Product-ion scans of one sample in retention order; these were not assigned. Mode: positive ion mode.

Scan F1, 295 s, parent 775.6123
439.9603 33
522.9985 37
530.1284 43
531.1370 43
532.0265 48
533.0304 39
534.0936 48
627.8494 33
629.0484 38
638.9080 37
644.0777 31
646.4730 52
661.5997 35
693.2719 37
697.3992 32
702.0624 32
706.4958 44
710.1072 42
711.0717 48
712.0744 37
713.1139 38
737.8824 54
738.1071 53
739.2096 35
739.9536 69
741.1493 31
752.4285 37
755.2462 49
755.4545 38
756.1794 100
756.4508 41
756.9749 46
759.0090 32
759.5182 37
760.9382 48
765.2048 43

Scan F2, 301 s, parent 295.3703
117.0531 11
119.1378 20
157.0839 12
161.0256 11
165.0594 23
167.0207 10
169.9129 13
195.0496 37
203.0950 7
203.9590 7
207.0531 9
211.1160 14
217.0879 15
218.0217 8
218.9282 10
231.0670 14
233.1463 11
235.1129 71
235.8846 12
236.1033 12
237.2400 30
247.9516 20
249.0875 33
252.3139 13
255.9600 8
258.1125 8
259.0074 15
264.9763 21
266.1636 8
275.1257 33
276.2135 42
277.1196 100
278.0800 11
293.7452 15

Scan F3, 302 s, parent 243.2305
129.0402 64
130.9615 22
131.9198 19
132.9674 15
143.1055 29
159.0708 24
165.0843 16
168.1002 35
169.0530 15
169.9326 25
172.0619 33
182.1465 17
183.0198 26
186.0905 54
187.0653 17
197.0887 36
198.0284 20
205.0518 28
206.0297 94
207.0787 19
207.9092 37
213.0691 36
215.0827 65
223.0188 62
224.0343 16
225.0585 100
225.2286 52
234.0412 41

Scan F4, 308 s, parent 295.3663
133.1767 13
134.1780 10
137.1329 12
151.9376 9
160.0649 10
163.0580 9
195.0717 30
195.9907 9
199.1462 10
200.0463 17
211.8655 10
213.0219 9
215.0974 18
221.1050 12
226.9112 15
229.1175 9
233.1005 14
234.1282 10
235.0502 28
237.0457 13
241.0436 12
247.0859 18
248.2076 9
249.1118 91
249.9570 10
251.0057 18
258.0607 19
259.1241 20
263.1088 13
265.0437 12
266.1667 27
275.0932 67
276.0403 32
277.1468 100
280.0528 9
281.0059 10

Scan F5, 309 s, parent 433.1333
191.0473 9
195.1324 14
201.0702 9
223.1353 34
235.9525 10
251.1253 25
305.0778 10
313.0812 14
319.0992 10
328.9614 10
332.0584 9
334.1327 12
341.1183 10
368.1841 11
369.2071 13
371.1291 18
373.0829 12
373.2761 9
385.1173 18
386.0500 12
387.0801 14
388.1740 21
389.1482 9
395.0909 10
396.2193 12
397.1513 19
398.1734 16
401.1710 11
406.1337 11
412.3038 10
413.1132 94
414.1587 88
415.1711 100
416.2045 51
417.2175 27
424.1889 32

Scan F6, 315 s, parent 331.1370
137.0792 8
147.1419 11
149.1069 10
159.9637 10
185.0504 77
186.1121 11
189.0160 8
201.8658 9
216.9823 11
225.1429 13
231.0863 10
245.0382 9
255.3055 8
269.2230 14
270.0830 13
271.1033 14
273.1583 12
273.9202 9
275.9985 9
279.9933 10
283.0822 15
285.0626 17
286.0639 23
293.1548 19
295.1722 26
296.8221 10
297.1777 21
298.1509 12
304.3456 21
309.3039 15
311.0944 100
312.2385 30
313.1755 71
314.1814 17
314.9258 12
329.1495 9

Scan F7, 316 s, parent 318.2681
120.0219 6
184.0882 4
186.1503 4
200.0250 9
209.0048 5
218.9905 35
229.0558 5
237.0322 5
238.1572 12
241.0811 5
246.0834 5
252.0639 6
256.9994 7
261.1264 9
270.0972 6
271.0146 10
273.0859 14
275.1007 8
279.9854 4
283.1344 10
284.1344 5
285.1991 4
287.1940 6
289.9922 7
291.1956 5
292.1469 5
292.8202 4
298.1184 100
299.1528 61
299.7809 5
300.1101 24
300.2644 8
301.0876 19
308.0572 6
311.1157 6
315.0845 6

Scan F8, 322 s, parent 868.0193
412.3528 28
413.3159 10
414.4060 13
415.3575 4
720.4416 69
721.4406 48
722.4040 76
723.4021 25
850.5205 35
851.4415 16
866.4305 100

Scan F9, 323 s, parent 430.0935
177.0220 8
213.1317 14
265.0488 8
267.0834 19
276.1786 15
286.9128 8
297.2871 8
317.0634 11
318.1141 9
326.1782 7
329.0349 8
337.1307 9
338.0412 17
357.6781 7
366.1531 11
367.2411 8
368.1228 7
371.0547 7
383.1345 11
384.0275 10
386.1483 8
387.1507 9
392.9960 15
394.3195 9
395.0198 9
398.0609 9
399.0548 10
405.7188 7
406.2073 9
410.1833 100
411.1832 62
412.2346 55
413.2098 41
419.0222 8
422.1517 7
428.3067 18

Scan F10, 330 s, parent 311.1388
107.1251 10
109.0929 11
113.1088 12
121.1105 7
125.0962 13
135.0775 8
137.1244 48
141.0886 13
145.1056 10
147.1070 10
149.1480 8
153.0318 15
155.0473 24
159.1288 15
161.0998 10
167.0777 8
169.0458 10
173.1639 7
175.0266 15
177.1076 18
183.0311 31
187.1790 12
189.0561 10
193.0508 40
195.0208 7
205.1147 27
207.0452 36
219.1130 12
223.1415 10
243.1338 14
261.1172 14
275.1611 19
277.0988 23
291.2107 17
293.1380 100
294.1238 8

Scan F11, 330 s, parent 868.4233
414.3162 28
415.2891 6
576.3567 5
722.4471 100
723.3778 48
724.4034 8
866.4316 6

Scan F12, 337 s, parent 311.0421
109.0910 5
133.1511 4
135.0603 7
137.0821 12
149.0883 6
153.0959 5
156.9609 6
159.1021 5
163.0831 6
167.0289 5
169.0632 5
171.1648 5
183.0698 6
185.0805 5
192.9540 6
193.1138 5
203.0678 4
205.0168 6
205.2211 5
207.0490 5
208.0918 20
209.1208 100
210.1521 22
215.1180 5
219.0376 6
223.0598 5
231.1447 5
249.1014 6
259.0801 6
261.1512 8
264.9994 5
273.0782 10
275.1990 6
291.1296 58
292.1865 8
293.1375 30

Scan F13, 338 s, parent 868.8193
396.2734 4
414.3089 11
704.4355 5
722.3903 58
723.4014 31
724.3880 9
850.4879 100
851.4620 53
852.4831 9
866.4334 7

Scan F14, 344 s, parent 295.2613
101.0647 100
102.1157 14
127.0531 10
133.1780 10
159.0562 22
163.0796 9
165.0598 26
175.1171 9
182.8656 16
187.0223 15
192.0843 8
194.9862 58
195.1393 11
201.1023 10
207.1389 13
218.9281 9
221.1761 17
223.0825 26
235.0900 17
236.0620 36
238.7611 10
249.0220 10
251.0535 13
252.1469 11
252.8090 14
254.3046 19
256.0843 9
259.1173 22
260.1181 13
262.0845 29
265.1230 22
266.0538 9
275.1133 71
276.0226 20
277.1278 46
284.9616 17

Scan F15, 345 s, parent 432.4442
123.1593 18
143.0002 17
157.0780 24
169.1560 31
180.9992 49
183.1365 41
185.1632 28
195.9591 19
196.2144 20
199.1468 24
209.1462 20
210.0530 25
225.2211 26
236.0645 28
251.0266 54
251.2719 36
269.2077 100
283.1312 20
297.1155 35
317.1471 23
335.3608 38
353.9607 36
362.2349 18
370.9288 23
372.0313 22
373.1709 46
389.0327 25
395.1428 57
397.2423 70
401.1136 22
412.2259 35
414.1503 66
415.1463 96
416.0395 25
424.1068 17
430.2589 64

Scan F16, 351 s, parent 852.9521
398.3279 22
399.3482 4
706.4455 100
707.4158 44
708.3952 9

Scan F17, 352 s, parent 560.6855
380.2932 21
381.3195 8
398.3315 100
399.3152 39

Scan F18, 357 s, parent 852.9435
398.3215 25
399.2929 6
706.4355 100
707.4111 50
708.4271 10

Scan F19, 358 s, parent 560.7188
223.0927 7
380.3065 10
381.4626 4
398.3002 100
399.3004 14
400.3254 5
411.1507 19
412.1622 5
524.0231 4
524.2228 9
541.2335 8
542.1511 29
543.1151 9
544.2119 5

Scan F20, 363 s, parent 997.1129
706.4236 21
707.4103 6
734.4572 17
735.3983 9
764.4637 17
765.3744 8
834.4852 41
834.6612 5
835.4806 19
850.4830 9
851.5543 6
852.4976 100
853.4835 52
854.5038 11
978.5414 31
979.5505 21
994.5902 4

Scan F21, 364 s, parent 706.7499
380.3195 7
398.3343 51
399.3369 17
560.3693 100
561.3188 31
562.3414 8

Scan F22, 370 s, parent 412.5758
141.0556 19
157.0964 14
206.1818 15
213.0260 21
236.1086 19
239.0755 23
249.0606 15
257.1431 19
267.1558 17
301.0878 15
304.1779 13
312.1609 35
337.2267 26
340.1471 16
341.0837 16
351.1756 27
352.1327 13
353.1969 14
366.0746 17
369.1720 16
375.0474 24
377.1306 14
380.2302 18
381.2371 14
382.3177 36
383.0980 48
385.1106 14
393.1420 100
394.2685 68
395.1443 60
395.3330 15
396.2690 71
397.3100 38
402.1040 18
403.8032 31
406.7614 24

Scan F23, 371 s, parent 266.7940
109.0829 24
123.0815 4
137.0400 38
151.1319 4
155.0464 30
156.0712 8
161.1316 8
165.1528 13
171.1670 5
175.0089 6
177.0960 6
179.1119 6
191.0707 13
192.0745 5
193.0520 100
194.0155 13
204.1418 4
205.0259 7
208.0251 17
209.0446 5
215.1412 5
229.0190 7
232.9966 8
247.1139 21
249.0575 10
251.2047 6

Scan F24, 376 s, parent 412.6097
126.1631 7
145.0455 9
147.0653 7
150.1153 9
163.0277 5
165.1907 4
171.1244 14
173.0767 27
174.0760 5
196.1154 5
206.2081 13
207.1590 9
209.1048 9
225.0854 5
234.1275 6
235.1915 8
247.1468 5
251.1103 6
261.1192 5
267.1522 39
268.1168 9
284.2093 6
340.2231 8
341.2187 6
354.3517 5
368.2968 16
369.2094 8
380.3125 6
382.2556 10
383.2655 5
394.1763 16
394.3943 7
396.2256 18
397.2648 100
398.2878 17
410.2835 9

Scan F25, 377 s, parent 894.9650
380.2989 7
381.2351 7
398.3645 55
399.3473 21
426.2332 11
560.4537 7
561.2347 7
574.2587 11
688.3793 8
692.3978 6
706.4108 96
707.4102 61
708.4333 18
734.4373 63
735.4296 9
735.7415 7
748.4162 67
749.4296 56
750.4441 25
751.4272 9
764.3571 12
769.2097 9
794.3755 7
801.1797 10
827.7115 7
834.5060 100
835.4579 44
850.4803 12
851.9910 10
874.4616 15
875.1166 8
875.3857 11
875.9867 7
876.3807 8
876.5729 6
892.4619 8

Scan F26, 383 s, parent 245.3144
117.0916 4
131.0878 14
133.1221 4
145.0765 7
157.0733 12
159.1065 11
161.0499 5
162.9802 5
171.0494 9
173.1075 4
175.0863 6
183.1596 6
185.1027 22
199.1290 100
201.1175 6
209.0425 5
217.1182 10
227.0935 28

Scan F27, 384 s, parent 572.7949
199.0428 46
199.9920 17
209.1261 26
228.1403 24
245.2337 19
246.0979 41
263.1332 18
325.8966 20
349.1466 13
409.0536 13
432.1664 100
432.9373 20
433.2660 37
442.9600 18
465.7730 31
472.0849 17
501.9282 14
532.9439 16
535.9904 14
539.2092 12
547.1528 17
547.3380 23
550.0286 16
551.3033 13
553.3339 12
554.1781 30
564.7152 35
565.2559 21
565.7113 15

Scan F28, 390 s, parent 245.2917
117.1427 5
131.1326 9
133.0550 4
143.1493 7
145.1420 12
157.1185 10
159.0863 10
171.0809 7
173.1828 4
183.1727 8
185.1250 23
197.1405 4
199.1246 100
201.1580 6
203.0706 4
209.1280 7
217.1217 7
225.0920 5
227.0957 44

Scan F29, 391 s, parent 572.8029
351.1835 7
396.2650 7
431.1343 6
437.2832 6
440.2816 7
474.1980 7
475.1249 8
477.2187 7
491.1432 6
493.2192 31
494.2817 14
495.1760 9
500.1676 7
509.1948 9
510.1215 8
511.2137 15
513.2170 10
516.0536 6
523.1738 8
525.1447 7
528.2634 8
535.2390 10
536.1478 7
537.1731 15
538.1627 8
539.2818 7
541.1728 100
542.2092 25
553.1482 70
553.5414 6
554.1411 30
554.3604 6
554.6952 9
555.2289 47
556.2336 21
562.1198 8

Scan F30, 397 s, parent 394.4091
134.0905 17
145.0035 59
155.0933 20
157.0589 43
158.9846 33
167.1914 17
173.1516 26
183.1561 20
196.0841 24
202.9904 17
207.0862 19
209.1319 20
223.1523 18
237.0698 26
248.1781 21
254.2056 28
255.1492 30
267.1962 76
279.1675 27
303.9933 22
331.9874 24
333.0756 19
334.0764 17
350.2321 23
363.0749 18
364.2312 28
365.2094 20
372.8654 21
375.1190 56
376.2278 35
377.2588 27
378.2242 100
379.1909 29
380.1507 17
383.7094 29
386.7097 33

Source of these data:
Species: Fungi
Instrument: amaZon X
Preparation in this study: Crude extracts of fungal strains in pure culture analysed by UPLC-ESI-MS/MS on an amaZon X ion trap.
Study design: Crude extracts of many fungal strains isolated from plant root endosphere were profiled by UPLC-ESI-MS/MS for chemotaxonomy. Each run is a different strain in pure culture.
Setting: root endosphere isolate
Method: UPLC-ESI-MS/MS, amaZon X
Material: crude extract of pure fungal culture
Data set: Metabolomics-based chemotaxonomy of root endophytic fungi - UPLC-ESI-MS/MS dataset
